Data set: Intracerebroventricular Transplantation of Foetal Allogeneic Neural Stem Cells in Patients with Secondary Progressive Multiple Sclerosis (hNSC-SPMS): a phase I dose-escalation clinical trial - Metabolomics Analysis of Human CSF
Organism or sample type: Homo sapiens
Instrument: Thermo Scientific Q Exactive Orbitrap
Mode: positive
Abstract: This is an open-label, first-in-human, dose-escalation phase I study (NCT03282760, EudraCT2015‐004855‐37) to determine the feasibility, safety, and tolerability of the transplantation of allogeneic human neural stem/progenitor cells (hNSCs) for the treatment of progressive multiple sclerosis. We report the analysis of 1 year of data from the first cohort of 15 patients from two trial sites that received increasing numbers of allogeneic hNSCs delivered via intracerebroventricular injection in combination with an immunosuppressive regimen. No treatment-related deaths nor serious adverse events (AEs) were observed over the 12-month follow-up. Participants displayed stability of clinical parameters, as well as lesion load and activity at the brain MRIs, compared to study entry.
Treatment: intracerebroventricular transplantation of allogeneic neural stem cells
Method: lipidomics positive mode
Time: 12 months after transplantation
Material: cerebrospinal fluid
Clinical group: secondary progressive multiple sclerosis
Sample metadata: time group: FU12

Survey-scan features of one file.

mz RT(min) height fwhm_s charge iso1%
809.6663 3.56 2.0e4 14 - -
674.6298 3.58 3.6e4 17 1 54
768.7073 3.60 5.1e4 7 - -
382.9495 3.60 2.2e4 26 - -
657.6047 3.60 2.0e4 8 - -
493.1011 3.60 1.7e4 8 - -
441.2249 3.62 1.8e5 102 1 29
489.2250 3.62 9.9e4 96 1 31
782.7230 3.62 5.1e4 7 - -
804.7109 3.62 4.8e4 13 1 66
471.2144 3.62 3.6e4 102 - -
964.7383 3.62 2.6e4 5 - -
457.1367 3.62 1.9e4 26 - -
381.1672 3.64 1.6e5 85 1 23
769.6742 3.64 1.3e5 16 1 64
796.7386 3.64 8.1e4 7 1 58
810.7543 3.66 6.8e4 5 1 47
822.7541 3.66 3.5e4 12 - -
848.7699 3.66 2.8e4 9 - -
559.4939 3.66 2.6e4 46 - -
453.2250 3.66 2.5e4 76 - -
874.7856 3.66 2.4e4 9 - -
531.2723 3.66 2.2e4 112 - -
397.1420 3.66 2.1e4 46 - -
966.7522 3.66 1.7e4 7 - -
424.3635 3.66 1.3e4 21 - -
824.7697 3.69 9.2e4 7 1 56
902.8164 3.69 4.5e4 7 - -
850.7850 3.69 4.2e4 7 - -
876.8003 3.69 3.5e4 7 - -
551.5030 3.69 1.6e4 16 - -
768.4106 3.69 1.3e4 9 - -
556.4426 3.69 1.3e4 9 - -
517.4465 3.69 1.3e4 7 - -
268.9985 3.71 1.9e5 37 - -
284.9724 3.71 1.9e5 34 - -
300.9464 3.71 8.4e4 30 - -
448.9786 3.71 7.7e4 35 - -
530.9820 3.71 7.4e4 37 - -
186.9956 3.71 7.4e4 37 - -
202.9694 3.71 6.2e4 34 - -
218.9434 3.71 3.9e4 33 - -
366.9756 3.71 3.4e4 29 - -
838.7857 3.71 3.1e4 9 - -
136.9402 3.71 2.5e4 26 - -
156.0422 3.71 1.9e4 18 - -
260.9280 3.71 1.7e4 8 - -
575.1056 3.71 1.7e4 13 - -
483.2720 3.73 6.9e4 106 - -
546.9559 3.73 6.5e4 30 - -
464.9527 3.73 6.1e4 33 - -
433.0047 3.73 5.4e4 46 - -
515.0079 3.73 5.3e4 47 - -
968.7699 3.73 4.4e4 8 1 85
852.8007 3.73 4.4e4 7 1 46
612.9848 3.73 3.9e4 35 - -
562.9296 3.73 3.9e4 20 - -
480.9267 3.73 3.3e4 22 - -
628.9588 3.73 3.1e4 39 - -
597.0109 3.73 3.1e4 47 - -
492.4050 3.73 2.9e4 59 - -
710.9622 3.73 2.9e4 10 - -
316.9204 3.73 2.8e4 31 - -
694.9878 3.73 2.8e4 35 - -
644.9330 3.73 1.9e4 13 - -
496.4207 3.73 1.8e4 27 - -
792.9643 3.73 1.7e4 7 - -
322.3185 3.73 1.3e4 21 - -
858.9935 3.73 1.3e4 9 - -
880.8325 3.75 3.0e4 9 - -
156.1577 3.75 2.8e4 89 - -
441.1896 3.75 1.8e4 52 - -
726.9360 3.75 1.7e4 10 - -
457.1987 3.75 1.5e4 20 - -
379.1305 3.75 1.5e4 7 - -
937.8612 3.77 9.3e4 20 1 78
972.8987 3.79 6.7e4 17 1 66
340.3578 3.79 1.7e4 47 - -
316.3212 3.82 2.4e4 59 - -
401.2321 3.82 2.3e4 77 - -
1116.9960 3.82 2.3e4 14 1 81
354.2850 3.86 1.3e5 33 - -
171.1492 3.86 9.3e4 13 - -
226.1802 3.86 4.3e4 99 - -
171.1380 3.86 3.4e4 33 - -
299.2580 3.86 2.1e4 23 - -
387.1804 3.86 1.9e4 68 - -
764.1784 3.86 1.7e4 38 - -
523.0972 3.86 1.7e4 50 - -
359.1857 3.86 1.6e4 57 - -
213.1597 3.86 1.5e4 21 - -
157.0972 3.86 1.5e4 26 - -
237.2213 3.86 1.4e4 29 - -
197.1286 3.86 1.4e4 26 - -
241.1733 3.86 1.2e4 12 - -
431.2430 3.88 1.0e5 80 - -
399.3468 3.88 5.4e4 29 - -
285.2424 3.88 2.2e4 30 - -
199.1807 3.88 1.8e4 9 - -
284.1858 3.88 1.7e4 64 - -
267.1955 3.88 1.6e4 8 - -
1081.9586 3.88 1.6e4 9 1 105
244.1908 3.88 1.6e4 68 - -
411.3833 3.88 1.6e4 10 - -
433.3313 3.88 1.6e4 43 - -
327.2533 3.88 1.6e4 9 - -
154.0975 3.88 1.5e4 20 - -
1131.0117 3.88 1.2e4 12 - -
614.4835 3.88 1.2e4 12 - -
251.1279 3.90 6.2e4 87 - -
486.2758 3.90 4.3e4 82 - -
206.1751 3.90 3.2e4 17 - -
776.2320 3.90 2.5e4 35 1 73
762.4569 3.90 2.1e4 63 - -
185.1286 3.90 2.0e4 102 - -
153.1023 3.90 1.9e4 33 - -
281.2476 3.90 1.7e4 12 - -
208.1333 3.90 1.7e4 25 - -
255.1956 3.90 1.6e4 14 - -
403.3052 3.90 1.5e4 25 - -
421.3355 3.90 1.4e4 13 - -
295.2270 3.90 1.4e4 5 - -
420.3187 3.90 1.3e4 26 - -
259.1905 3.90 1.3e4 8 - -
189.0910 3.90 1.3e4 23 - -
183.1129 3.90 1.3e4 14 - -
450.2489 3.93 2.3e4 57 - -
253.2162 3.93 2.0e4 14 - -
401.1960 3.93 1.9e4 60 - -
148.1332 3.93 1.9e4 21 - -
198.1853 3.93 1.9e4 70 - -
744.2614 3.93 1.9e4 51 - -
186.1489 3.93 1.7e4 31 - -
672.2404 3.93 1.6e4 23 - -
198.1489 3.93 1.5e4 23 - -
263.2369 3.93 1.5e4 7 - -
230.1750 3.93 1.4e4 16 - -
331.2842 3.93 1.2e4 7 - -
257.2668 3.95 1.8e5 81 - -
448.2694 3.95 7.1e4 80 - -
131.1625 3.95 1.4e4 36 - -
716.3788 3.95 1.2e4 16 - -
299.1642 3.97 7.2e4 81 - -
478.2807 3.97 5.6e4 81 - -
202.1801 3.97 3.6e4 23 - -
155.1179 3.97 2.0e4 30 - -
174.1490 3.97 1.9e4 25 - -
1285.1822 3.97 1.5e4 14 - -
168.0373 3.97 1.5e4 63 - -
265.2526 3.97 1.4e4 18 - -
546.4004 3.97 1.2e4 10 - -
735.3937 3.97 1.2e4 16 - -
523.1880 3.97 1.1e4 17 - -
461.2898 3.99 1.4e5 87 - -
467.2624 3.99 1.2e5 85 - -
161.0960 3.99 3.2e4 90 - -
142.1227 3.99 2.4e4 51 - -
184.1333 3.99 1.3e4 18 - -
374.2326 3.99 1.3e4 26 - -
201.1598 3.99 1.3e4 8 - -
512.5039 3.99 1.3e4 16 - -
527.3199 4.01 6.9e4 86 - -
192.1099 4.01 6.4e4 78 - -
660.3529 4.01 5.4e4 78 1 42
162.1489 4.01 1.9e4 25 - -
341.0173 4.01 1.3e4 17 - -
173.0962 4.03 4.6e4 82 - -
438.2758 4.03 3.7e4 78 - -
734.3894 4.03 2.1e4 70 - -
794.4465 4.03 1.9e4 59 - -
721.4138 4.03 1.8e4 63 - -
421.2500 4.03 1.6e4 61 - -
154.1227 4.03 1.5e4 12 - -
199.1442 4.03 1.5e4 20 - -
768.4109 4.03 1.4e4 22 - -
167.1180 4.03 1.4e4 17 - -
574.3165 4.06 5.7e4 77 - -
205.0038 4.06 5.7e4 74 - -
412.1885 4.06 4.4e4 66 - -
493.2586 4.06 2.8e4 78 - -
144.1383 4.06 2.0e4 25 - -
449.1489 4.06 1.3e4 16 - -
378.1995 4.08 9.0e4 82 - -
383.2217 4.08 2.5e4 82 - -
144.1020 4.08 1.6e4 33 - -
597.2239 4.08 1.4e4 5 - -
436.2336 4.10 1.3e5 82 - -
702.3996 4.10 3.4e4 69 - -
526.2820 4.10 2.5e4 80 - -
225.2091 4.10 1.6e4 52 - -
156.1384 4.10 1.5e4 65 - -
414.1855 4.10 1.4e4 35 - -
186.1125 4.10 1.2e4 14 - -
540.4469 4.10 1.1e4 12 - -
485.2729 4.12 2.2e5 80 - -
341.1749 4.12 8.1e4 82 - -
252.1674 4.12 4.6e4 86 - -
227.0833 4.12 3.0e4 53 - -
367.3765 4.12 1.8e4 60 - -
258.2703 4.12 1.7e4 47 - -
